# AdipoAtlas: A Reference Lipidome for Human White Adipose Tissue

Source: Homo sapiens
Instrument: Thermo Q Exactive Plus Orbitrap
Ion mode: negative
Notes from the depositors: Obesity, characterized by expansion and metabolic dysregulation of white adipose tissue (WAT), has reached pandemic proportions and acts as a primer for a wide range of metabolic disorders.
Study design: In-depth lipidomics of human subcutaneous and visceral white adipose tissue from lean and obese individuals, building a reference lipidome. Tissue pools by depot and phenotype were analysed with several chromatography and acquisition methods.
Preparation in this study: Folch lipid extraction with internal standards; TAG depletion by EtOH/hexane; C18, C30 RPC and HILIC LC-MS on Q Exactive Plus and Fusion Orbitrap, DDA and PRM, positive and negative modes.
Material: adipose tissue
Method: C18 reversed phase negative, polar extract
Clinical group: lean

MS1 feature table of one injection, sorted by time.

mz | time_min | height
592.292 | 6.28 | 3.5e4
206.972 | 6.33 | 7.4e5
269.212 | 6.33 | 7.2e4
469.283 | 6.33 | 6.4e4
134.865 | 6.34 | 7.7e5
288.936 | 6.34 | 9.2e4
670.288 | 6.34 | 6.2e4
366.259 | 6.34 | 5.1e4
608.318 | 6.34 | 4.9e5
364.262 | 6.34 | 1.4e5
530.301 | 6.34 | 8.6e4
598.289 | 6.34 | 6.4e4
806.263 | 6.34 | 4.4e4
513.310 | 6.34 | 3.7e4
178.977 | 6.35 | 1.1e6
374.291 | 6.35 | 9.0e5
676.305 | 6.35 | 2.2e5
480.308 | 6.35 | 6.4e4
687.411 | 6.35 | 5.1e4
666.276 | 6.35 | 4.1e4
470.348 | 6.35 | 3.5e4
281.248 | 6.38 | 5.2e4
452.278 | 6.40 | 4.3e4
391.225 | 6.42 | 3.8e4
363.221 | 6.49 | 4.3e4
351.221 | 6.54 | 4.6e4
703.347 | 6.55 | 5.9e4
134.865 | 6.56 | 7.8e5
709.364 | 6.56 | 2.1e5
321.210 | 6.56 | 1.9e5
777.352 | 6.56 | 1.0e5
631.348 | 6.56 | 6.2e4
771.335 | 6.56 | 5.8e4
845.339 | 6.56 | 5.0e4
839.322 | 6.56 | 3.9e4
178.977 | 6.57 | 1.1e6
640.371 | 6.57 | 3.5e4
288.936 | 6.58 | 8.1e4
513.368 | 6.59 | 5.5e4
206.972 | 6.60 | 7.8e5
572.383 | 6.60 | 2.6e5
372.275 | 6.60 | 1.1e5
563.361 | 6.60 | 8.3e4
424.285 | 6.60 | 3.5e4
625.351 | 6.60 | 3.4e4
641.377 | 6.60 | 4.8e5
634.333 | 6.60 | 1.7e5
710.368 | 6.60 | 6.7e4
699.336 | 6.60 | 4.5e4
556.317 | 6.60 | 3.5e4
702.321 | 6.61 | 8.0e4
206.972 | 6.65 | 7.6e5
178.977 | 6.66 | 1.1e6
485.337 | 6.67 | 2.7e5
288.936 | 6.69 | 9.5e4
178.977 | 6.73 | 9.4e5
386.291 | 6.73 | 4.2e5
376.262 | 6.73 | 8.0e4
288.936 | 6.75 | 9.1e4
478.293 | 6.76 | 9.5e4
257.212 | 6.79 | 3.7e4
288.936 | 6.80 | 9.2e4
178.978 | 6.90 | 8.1e5
395.247 | 6.93 | 3.9e4
288.936 | 6.95 | 1.0e5
271.228 | 6.96 | 8.3e4
172.958 | 6.96 | 5.1e4
310.931 | 6.98 | 6.1e5
417.285 | 6.98 | 3.9e4
373.259 | 6.99 | 4.3e4
301.217 | 7.00 | 9.6e4
178.978 | 7.01 | 7.8e5
327.244 | 7.05 | 5.0e4
524.335 | 7.05 | 2.9e5
592.323 | 7.05 | 4.4e4
178.978 | 7.06 | 8.0e5
387.156 | 7.07 | 4.7e4
178.977 | 7.11 | 8.0e5
285.207 | 7.13 | 7.1e4
288.936 | 7.15 | 1.1e5
310.931 | 7.17 | 6.1e5
436.283 | 7.17 | 1.1e5
288.936 | 7.19 | 1.1e5
248.960 | 7.24 | 9.3e5
206.972 | 7.24 | 5.4e5
654.409 | 7.24 | 9.4e4
303.244 | 7.27 | 4.3e4
653.405 | 7.30 | 2.0e5
526.351 | 7.33 | 8.2e4
550.351 | 7.33 | 4.5e4
158.977 | 7.34 | 7.4e5
295.953 | 7.34 | 3.8e4
465.300 | 7.37 | 4.1e4
206.972 | 7.40 | 5.6e5
377.236 | 7.42 | 4.4e4
294.885 | 7.42 | 3.6e4
554.346 | 7.42 | 3.6e4
655.421 | 7.43 | 9.0e5
701.426 | 7.43 | 2.3e5
691.397 | 7.43 | 1.9e5
